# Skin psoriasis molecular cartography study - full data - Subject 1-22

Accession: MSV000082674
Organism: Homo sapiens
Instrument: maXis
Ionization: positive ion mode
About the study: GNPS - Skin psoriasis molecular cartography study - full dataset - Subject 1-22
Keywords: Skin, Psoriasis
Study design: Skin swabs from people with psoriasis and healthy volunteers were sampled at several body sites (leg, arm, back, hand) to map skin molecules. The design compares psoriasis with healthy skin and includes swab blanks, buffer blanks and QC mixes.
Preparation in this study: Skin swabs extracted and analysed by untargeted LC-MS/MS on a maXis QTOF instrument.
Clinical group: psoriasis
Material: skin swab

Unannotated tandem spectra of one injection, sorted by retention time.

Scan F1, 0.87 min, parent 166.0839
120.080 = 79
121.077 = 3
124.079 = 3
130.958 = 4
143.998 = 7
152.041 = 5
166.087 = 100

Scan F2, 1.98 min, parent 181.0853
140.075 = 54
159.966 = 100
176.963 = 47
177.980 = 56
178.990 = 57
179.013 = 58

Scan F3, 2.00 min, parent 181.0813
113.963 = 6
119.855 = 2
123.043 = 11
131.974 = 13
159.967 = 23
165.091 = 5
177.986 = 11
181.081 = 100

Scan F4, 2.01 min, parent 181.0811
141.954 = 31
159.970 = 100
177.980 = 31

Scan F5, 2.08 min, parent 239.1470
89.062 = 40
125.025 = 7
133.088 = 100
134.091 = 11
142.155 = 15
151.095 = 15
175.088 = 8
177.119 = 12
179.197 = 8
195.127 = 15
196.087 = 10
199.086 = 14
221.139 = 5

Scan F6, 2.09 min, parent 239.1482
89.060 = 29
90.062 = 23
133.084 = 48
140.844 = 6
149.021 = 18
177.114 = 17
193.083 = 15
195.127 = 20
201.041 = 13
221.081 = 19
234.014 = 10
239.146 = 100

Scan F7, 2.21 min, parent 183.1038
93.071 = 32
97.972 = 14
99.049 = 16
119.083 = 16
123.084 = 45
137.101 = 14
141.956 = 12
147.085 = 18
153.018 = 13
159.968 = 87
165.091 = 34
167.103 = 27
183.100 = 100

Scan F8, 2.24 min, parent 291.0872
123.043 = 30
124.049 = 8
139.037 = 100
140.042 = 14
147.038 = 9
161.059 = 12
165.053 = 32
166.962 = 8
179.069 = 8
188.072 = 11
231.076 = 12
239.006 = 7
249.070 = 7
249.093 = 12
255.071 = 8
275.254 = 9
289.158 = 13
291.083 = 73

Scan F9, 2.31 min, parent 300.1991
133.083 = 12
177.112 = 16
178.120 = 8
181.113 = 6
217.039 = 5
222.144 = 6
241.108 = 7
257.238 = 6
258.242 = 5
276.011 = 7
283.176 = 100
284.174 = 19
293.036 = 9
297.021 = 4
298.131 = 7

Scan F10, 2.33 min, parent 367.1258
137.067 = 21
142.097 = 15
167.075 = 23
181.038 = 11
187.136 = 16
206.085 = 11
217.037 = 17
233.069 = 12
245.150 = 14
251.084 = 11
261.004 = 13
303.114 = 14
321.120 = 100
322.110 = 22
324.200 = 10
347.179 = 10
362.031 = 11
365.171 = 40

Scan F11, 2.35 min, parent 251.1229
89.056 = 4
105.071 = 9
106.888 = 4
151.038 = 12
215.129 = 8
220.069 = 10
235.113 = 6
251.122 = 100

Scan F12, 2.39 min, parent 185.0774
153.054 = 19
154.059 = 19
155.069 = 7
156.108 = 4
167.109 = 6
168.126 = 6
185.077 = 100

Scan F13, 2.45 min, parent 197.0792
125.061 = 10
127.035 = 10
151.033 = 21
179.069 = 26
180.079 = 24
197.077 = 100

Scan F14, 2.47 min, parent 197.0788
119.087 = 40
125.050 = 38
128.115 = 45
151.041 = 100
171.031 = 32
179.067 = 41
181.091 = 54
182.060 = 48
182.846 = 8

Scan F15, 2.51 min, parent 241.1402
125.058 = 14
165.095 = 4
168.068 = 12
168.124 = 13
169.076 = 13
193.126 = 10
205.084 = 14
223.147 = 14
241.137 = 100

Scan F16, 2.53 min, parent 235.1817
86.097 = 12
111.083 = 2
157.086 = 4
157.818 = 2
167.140 = 4
183.134 = 3
184.127 = 2
201.145 = 5
202.144 = 4
233.161 = 4
235.178 = 100

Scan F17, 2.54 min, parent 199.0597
114.971 = 17
140.047 = 65
155.073 = 55
156.960 = 14
167.026 = 12
173.079 = 16
176.007 = 15
176.992 = 4
181.083 = 40
199.058 = 100

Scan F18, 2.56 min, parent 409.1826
99.043 = 9
177.113 = 9
197.128 = 11
249.115 = 6
252.092 = 11
268.083 = 12
277.092 = 10
289.144 = 8
323.079 = 8
327.146 = 7
341.234 = 6
365.904 = 4
381.018 = 8
385.074 = 11
388.801 = 7
407.159 = 8
407.202 = 8
409.185 = 100

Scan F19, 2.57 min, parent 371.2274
131.068 = 19
139.051 = 30
177.102 = 8
228.165 = 18
267.790 = 8
268.127 = 6
291.089 = 12
319.034 = 23
321.172 = 22
327.111 = 18
327.205 = 13
328.074 = 19
330.007 = 15
353.374 = 14
364.070 = 15
367.716 = 12
369.156 = 6
371.231 = 100

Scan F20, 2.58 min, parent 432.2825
98.095 = 27
133.080 = 20
163.040 = 19
177.110 = 17
179.070 = 19
207.104 = 16
243.026 = 19
261.122 = 20
263.072 = 19
303.086 = 72
305.968 = 16
309.182 = 29
341.173 = 18
413.231 = 16
415.249 = 100
416.261 = 46
429.265 = 16
432.281 = 27

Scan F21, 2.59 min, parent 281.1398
89.094 = 4
121.057 = 4
127.109 = 14
129.053 = 9
140.080 = 12
161.096 = 6
165.095 = 19
170.918 = 8
171.026 = 13
178.111 = 10
181.041 = 11
193.196 = 4
223.093 = 14
263.081 = 10
265.102 = 10
265.169 = 13
279.115 = 11
281.139 = 100

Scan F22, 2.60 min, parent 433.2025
133.090 = 7
139.051 = 7
177.057 = 12
178.119 = 14
199.104 = 6
204.116 = 6
209.075 = 15
215.071 = 10
259.101 = 7
282.040 = 6
283.171 = 7
303.086 = 9
319.069 = 5
399.155 = 7
415.253 = 74
416.260 = 15
431.256 = 5
433.206 = 100

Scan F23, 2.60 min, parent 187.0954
141.085 = 10
151.080 = 10
153.086 = 15
169.081 = 10
171.107 = 10
187.094 = 100

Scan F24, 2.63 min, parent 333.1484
117.067 = 63
149.064 = 100
165.014 = 84
217.141 = 24
245.074 = 42
271.144 = 57
278.145 = 89
281.039 = 40
285.164 = 46
292.932 = 49
292.980 = 61
299.124 = 41
331.153 = 71

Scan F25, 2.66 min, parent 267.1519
97.026 = 76
107.044 = 64
160.087 = 54
171.113 = 49
188.109 = 47
190.092 = 57
193.084 = 74
205.067 = 83
207.060 = 60
209.074 = 36
209.111 = 65
209.139 = 89
249.108 = 100
249.162 = 71
250.160 = 58
251.169 = 88

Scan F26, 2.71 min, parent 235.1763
86.102 = 12
87.096 = 14
100.993 = 13
172.116 = 16
175.111 = 3
180.048 = 13
194.981 = 7
226.028 = 9
235.178 = 100

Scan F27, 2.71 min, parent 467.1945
153.125 = 100
165.059 = 28
209.083 = 24
217.079 = 31
220.040 = 26
250.069 = 21
251.129 = 18
277.086 = 22
283.146 = 26
295.082 = 16
303.108 = 20
304.069 = 23
409.186 = 23
437.173 = 33
449.160 = 20
450.202 = 17
452.232 = 15
465.188 = 49

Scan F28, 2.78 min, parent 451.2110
153.009 = 6
171.063 = 7
181.040 = 6
189.063 = 11
213.112 = 8
213.206 = 3
233.073 = 6
245.130 = 4
250.117 = 6
259.238 = 6
268.158 = 4
279.167 = 4
285.111 = 4
347.094 = 8
352.702 = 6
393.209 = 9
434.158 = 7
451.214 = 100

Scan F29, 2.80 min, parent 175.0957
119.044 = 5
126.864 = 3
151.020 = 13
157.087 = 43
161.058 = 13
175.099 = 100

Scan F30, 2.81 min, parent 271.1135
139.107 = 12
146.957 = 15
159.075 = 14
181.030 = 7
208.057 = 9
209.925 = 4
210.106 = 9
210.996 = 14
229.013 = 19
235.094 = 13
237.149 = 14
249.066 = 6
255.122 = 24
271.114 = 100
